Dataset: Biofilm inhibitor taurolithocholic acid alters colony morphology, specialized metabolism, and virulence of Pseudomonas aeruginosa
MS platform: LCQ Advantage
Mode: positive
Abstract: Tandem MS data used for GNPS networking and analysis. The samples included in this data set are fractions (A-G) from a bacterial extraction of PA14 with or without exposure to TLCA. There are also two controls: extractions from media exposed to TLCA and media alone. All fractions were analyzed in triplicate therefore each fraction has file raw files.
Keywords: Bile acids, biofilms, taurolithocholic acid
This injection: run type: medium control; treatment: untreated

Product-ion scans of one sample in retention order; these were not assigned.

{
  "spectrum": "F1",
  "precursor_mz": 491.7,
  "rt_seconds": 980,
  "msms": [[222.5, 139], [230.8, 34], [266.7, 585], [267.5, 200], [283.7, 121], [290.7, 112], [309.8, 87], [343.5, 50], [348.2, 56], [352.0, 119], [361.6, 87], [365.6, 212], [378.7, 1000], [379.5, 253], [382.9, 101], [393.3, 37], [396.1, 284], [397.6, 47], [401.5, 127], [407.3, 82], [409.4, 123], [410.9, 69], [411.5, 164], [421.2, 204], [454.9, 104], [474.9, 97], [478.2, 74], [491.7, 105]]
}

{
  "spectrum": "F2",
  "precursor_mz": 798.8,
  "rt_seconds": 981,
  "msms": [[521.4, 618], [610.0, 331], [639.5, 1000], [647.5, 303], [683.0, 451], [686.1, 765], [714.2, 405], [722.4, 672], [736.7, 330], [752.2, 102], [773.3, 318], [779.1, 612]]
}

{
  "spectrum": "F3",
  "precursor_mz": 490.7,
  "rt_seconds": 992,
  "msms": [[248.7, 100], [265.9, 117], [266.6, 700], [268.6, 99], [298.4, 230], [307.8, 78], [333.1, 39], [348.2, 255], [349.1, 112], [350.8, 53], [364.9, 36], [378.2, 1000], [378.9, 856], [409.9, 432], [421.7, 37], [425.4, 175], [431.6, 141], [434.8, 181], [472.0, 84], [473.0, 175], [481.1, 139], [482.3, 312], [490.7, 199]]
}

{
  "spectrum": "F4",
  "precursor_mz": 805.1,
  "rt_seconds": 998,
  "msms": [[412.9, 1000], [414.0, 876], [450.3, 75], [642.9, 36], [673.7, 88], [743.0, 199], [743.7, 43], [774.2, 115], [776.3, 158], [795.6, 116], [796.7, 71], [805.2, 112]]
}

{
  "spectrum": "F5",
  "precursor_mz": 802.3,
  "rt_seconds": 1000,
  "msms": [[393.4, 484], [608.9, 410], [651.2, 398], [690.4, 574], [712.3, 385], [741.0, 446], [770.5, 617], [775.5, 223], [784.0, 1000], [786.3, 476], [791.6, 531], [801.9, 745]]
}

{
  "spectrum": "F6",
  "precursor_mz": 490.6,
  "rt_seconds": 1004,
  "msms": [[230.5, 208], [266.5, 500], [298.1, 35], [323.3, 46], [357.9, 54], [366.2, 53], [378.7, 1000], [383.7, 61], [386.7, 82], [395.6, 43], [409.5, 274], [410.3, 164], [424.8, 65], [438.3, 232], [446.5, 46], [476.9, 54], [480.8, 252], [491.0, 351]]
}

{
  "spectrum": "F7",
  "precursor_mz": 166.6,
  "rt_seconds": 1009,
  "msms": [[102.5, 72], [106.7, 81], [108.9, 126], [119.8, 743], [120.8, 71], [133.7, 320], [134.5, 1000], [140.5, 69], [148.6, 267], [149.4, 44], [150.7, 38], [152.7, 592], [162.8, 57], [166.9, 165]]
}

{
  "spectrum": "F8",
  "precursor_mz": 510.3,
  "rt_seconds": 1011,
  "msms": [[215.0, 144], [296.5, 335], [301.3, 191], [312.3, 246], [314.1, 613], [346.6, 378], [365.0, 73], [397.9, 665], [414.7, 310], [434.7, 518], [462.1, 543], [466.7, 196], [478.4, 377], [479.7, 320], [483.0, 1000], [493.2, 384], [495.5, 169], [505.7, 399], [510.7, 392]]
}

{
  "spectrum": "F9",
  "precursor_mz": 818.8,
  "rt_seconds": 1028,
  "msms": [[318.1, 374], [562.8, 461], [565.2, 741], [651.9, 440], [754.9, 427], [772.1, 373], [796.7, 1000], [803.8, 240]]
}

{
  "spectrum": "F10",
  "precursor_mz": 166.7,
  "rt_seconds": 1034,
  "msms": [[94.7, 160], [119.8, 903], [120.6, 81], [133.5, 121], [134.4, 552], [137.8, 121], [148.9, 917], [149.9, 133], [151.9, 106], [152.5, 1000], [158.4, 117], [166.6, 223]]
}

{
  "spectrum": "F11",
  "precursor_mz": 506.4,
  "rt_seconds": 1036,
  "msms": [[186.9, 277], [210.5, 886], [327.3, 292], [331.9, 454], [351.0, 256], [364.6, 625], [372.7, 854], [382.9, 248], [393.8, 170], [401.6, 496], [443.2, 477], [447.4, 1000], [448.3, 993], [450.0, 89], [460.6, 244], [461.3, 628], [474.7, 138], [476.4, 554], [490.6, 410], [495.4, 33], [500.6, 219], [503.4, 320], [506.5, 516]]
}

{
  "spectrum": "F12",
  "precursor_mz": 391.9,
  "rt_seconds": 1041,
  "msms": [[148.9, 1000], [162.9, 36], [166.7, 419], [180.8, 47], [259.4, 38], [260.3, 343], [278.6, 958]]
}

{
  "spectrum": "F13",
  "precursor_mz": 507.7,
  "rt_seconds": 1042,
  "msms": [[191.0, 92], [301.0, 233], [319.8, 228], [328.8, 192], [354.9, 430], [358.7, 171], [369.7, 528], [381.7, 163], [395.8, 683], [419.6, 100], [426.0, 45], [427.1, 332], [460.8, 194], [473.5, 88], [478.0, 569], [486.4, 83], [493.1, 474], [498.7, 511], [507.4, 202], [508.0, 1000]]
}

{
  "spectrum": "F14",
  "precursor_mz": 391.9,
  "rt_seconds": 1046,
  "msms": [[148.9, 1000], [166.6, 521], [180.6, 41], [259.5, 48], [260.3, 375], [277.8, 60], [278.7, 999], [279.6, 41]]
}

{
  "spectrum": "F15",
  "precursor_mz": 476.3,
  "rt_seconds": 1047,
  "msms": [[176.9, 69], [223.4, 123], [269.2, 65], [316.8, 64], [334.4, 535], [335.7, 576], [336.6, 132], [347.4, 123], [348.7, 132], [349.5, 187], [350.6, 277], [352.4, 1000], [353.4, 879], [354.5, 193], [362.5, 166], [363.5, 501], [365.3, 138], [366.2, 307], [367.6, 683], [369.5, 119], [378.7, 175], [379.7, 262], [381.2, 842], [382.7, 181], [384.1, 155], [390.5, 117], [394.6, 266], [395.6, 331], [400.2, 141], [407.5, 150], [418.2, 72], [425.1, 205], [450.9, 138], [453.9, 172], [466.6, 60], [474.7, 358]]
}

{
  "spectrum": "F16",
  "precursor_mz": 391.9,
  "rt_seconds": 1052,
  "msms": [[112.5, 48], [148.9, 988], [162.9, 59], [166.6, 513], [260.2, 336], [277.6, 36], [278.6, 1000], [279.7, 83]]
}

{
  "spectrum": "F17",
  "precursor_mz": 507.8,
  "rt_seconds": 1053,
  "msms": [[215.9, 117], [260.3, 426], [276.3, 137], [332.3, 70], [337.2, 292], [338.0, 261], [362.4, 123], [364.1, 106], [370.1, 29], [371.0, 281], [390.1, 298], [395.6, 476], [402.4, 91], [414.9, 299], [417.1, 271], [460.5, 147], [487.4, 43], [488.8, 415], [489.6, 110], [492.3, 102], [507.9, 1000]]
}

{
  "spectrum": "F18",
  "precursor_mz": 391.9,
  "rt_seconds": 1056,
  "msms": [[112.5, 51], [148.9, 941], [162.9, 59], [166.6, 446], [260.3, 436], [278.0, 49], [278.7, 1000]]
}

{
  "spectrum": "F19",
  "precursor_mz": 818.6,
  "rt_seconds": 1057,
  "msms": [[737.1, 813], [753.8, 321], [755.3, 1000], [758.5, 580], [774.8, 291], [798.7, 319], [815.8, 665], [817.1, 144]]
}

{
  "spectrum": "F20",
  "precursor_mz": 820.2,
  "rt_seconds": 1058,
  "msms": [[311.9, 374], [625.2, 496], [634.6, 311], [637.6, 82], [643.6, 242], [648.1, 1000], [654.1, 167], [675.3, 90], [689.2, 405], [764.6, 411], [787.9, 158], [789.5, 400], [791.3, 181], [802.3, 334], [806.0, 52], [808.6, 58]]
}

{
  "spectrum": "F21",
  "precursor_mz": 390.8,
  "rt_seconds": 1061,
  "msms": [[148.9, 1000], [162.9, 31], [166.7, 595], [260.4, 140], [278.6, 700]]
}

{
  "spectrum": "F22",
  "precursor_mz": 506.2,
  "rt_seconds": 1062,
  "msms": [[224.9, 140], [310.3, 82], [393.3, 229], [410.0, 299], [424.9, 282], [441.1, 46], [443.4, 124], [446.1, 157], [447.8, 213], [474.8, 45], [478.1, 60], [485.0, 69], [487.8, 64], [497.5, 1000]]
}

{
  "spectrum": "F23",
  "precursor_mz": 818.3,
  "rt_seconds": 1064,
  "msms": [[426.8, 213], [628.6, 267], [654.8, 42], [693.0, 264], [796.6, 636], [816.6, 1000]]
}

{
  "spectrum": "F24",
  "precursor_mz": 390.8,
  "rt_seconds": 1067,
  "msms": [[112.5, 82], [148.9, 1000], [162.8, 30], [166.6, 629], [180.5, 72], [259.6, 59], [260.5, 204], [278.6, 809]]
}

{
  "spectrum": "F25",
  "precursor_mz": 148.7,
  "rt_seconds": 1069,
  "msms": [[115.7, 61], [116.5, 1000], [129.9, 81], [134.5, 365], [148.7, 401]]
}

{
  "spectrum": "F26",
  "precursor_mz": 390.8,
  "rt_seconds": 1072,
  "msms": [[112.5, 34], [148.9, 1000], [162.8, 42], [166.7, 486], [260.3, 231], [278.6, 671]]
}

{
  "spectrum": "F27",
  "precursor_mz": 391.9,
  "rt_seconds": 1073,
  "msms": [[148.9, 1000], [162.9, 44], [166.6, 454], [260.3, 344], [278.6, 963], [279.6, 47]]
}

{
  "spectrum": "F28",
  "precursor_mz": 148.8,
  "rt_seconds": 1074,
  "msms": [[79.0, 51], [102.3, 30], [114.9, 38], [116.6, 1000], [129.8, 138], [131.7, 42], [134.4, 403], [148.9, 365]]
}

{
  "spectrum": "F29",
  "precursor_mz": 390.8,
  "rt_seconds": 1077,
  "msms": [[148.9, 1000], [166.7, 549], [260.4, 125], [278.7, 639]]
}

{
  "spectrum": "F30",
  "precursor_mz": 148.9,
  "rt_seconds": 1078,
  "msms": [[58.8, 33], [116.6, 1000], [129.9, 62], [130.7, 51], [134.4, 361], [148.8, 288]]
}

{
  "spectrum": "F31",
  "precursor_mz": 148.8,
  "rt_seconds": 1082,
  "msms": [[62.4, 44], [116.5, 1000], [129.6, 77], [130.9, 68], [134.4, 386], [148.8, 217]]
}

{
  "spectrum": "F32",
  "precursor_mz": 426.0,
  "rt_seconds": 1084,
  "msms": [[263.7, 1000], [300.1, 479], [318.2, 152], [324.5, 222], [359.0, 698], [375.6, 527], [376.5, 82], [380.1, 113], [399.3, 111], [407.3, 98], [417.0, 296], [426.0, 921]]
}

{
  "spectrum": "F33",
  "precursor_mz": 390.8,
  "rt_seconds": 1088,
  "msms": [[112.5, 49], [148.9, 1000], [166.7, 537], [259.9, 66], [260.6, 83], [277.7, 39], [278.6, 853]]
}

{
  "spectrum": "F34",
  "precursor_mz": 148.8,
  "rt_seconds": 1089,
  "msms": [[72.9, 39], [101.5, 31], [115.6, 30], [116.5, 1000], [130.9, 47], [134.4, 195], [136.4, 69], [146.7, 62], [148.9, 179]]
}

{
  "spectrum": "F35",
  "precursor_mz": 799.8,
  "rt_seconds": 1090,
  "msms": [[481.9, 358], [579.1, 115], [607.7, 120], [682.9, 182], [730.9, 312], [738.9, 867], [745.4, 451], [755.8, 210], [759.0, 180], [763.6, 489], [767.2, 360], [771.0, 205], [778.7, 110], [781.3, 1000], [800.1, 832]]
}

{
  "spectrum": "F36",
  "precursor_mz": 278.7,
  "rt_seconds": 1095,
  "msms": [[132.6, 64], [148.8, 771], [152.7, 184], [166.1, 149], [166.8, 629], [180.9, 36], [204.6, 1000], [217.0, 59], [246.9, 115], [278.7, 209]]
}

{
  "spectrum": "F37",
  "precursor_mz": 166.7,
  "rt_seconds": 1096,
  "msms": [[70.7, 101], [74.6, 41], [119.8, 639], [120.7, 174], [132.4, 49], [134.0, 257], [134.7, 1000], [136.4, 148], [137.7, 146], [138.9, 62], [148.8, 550], [151.6, 36], [152.5, 234], [166.6, 123]]
}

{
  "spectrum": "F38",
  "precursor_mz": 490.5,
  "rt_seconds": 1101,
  "msms": [[220.3, 81], [247.8, 97], [262.1, 83], [266.6, 705], [282.3, 97], [291.8, 41], [298.4, 43], [307.0, 159], [308.1, 42], [334.6, 83], [349.8, 138], [364.5, 171], [377.7, 42], [378.7, 1000], [391.8, 40], [402.2, 170], [409.7, 352], [415.2, 161], [425.4, 45], [426.7, 143], [444.9, 84], [455.8, 76], [457.5, 58], [459.2, 195], [473.0, 42], [475.1, 52], [475.9, 152]]
}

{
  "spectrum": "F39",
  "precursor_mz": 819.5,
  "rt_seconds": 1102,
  "msms": [[596.4, 672], [613.7, 263], [650.2, 109], [693.0, 587], [720.1, 181], [817.9, 1000]]
}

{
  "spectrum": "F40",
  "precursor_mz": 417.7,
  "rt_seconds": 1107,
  "msms": [[124.7, 627], [209.0, 108], [282.2, 476], [304.8, 80], [320.4, 1000], [322.6, 130], [323.7, 366], [359.7, 273], [371.9, 333], [374.7, 623], [387.1, 94], [388.4, 319], [398.8, 78], [402.2, 632], [417.9, 399]]
}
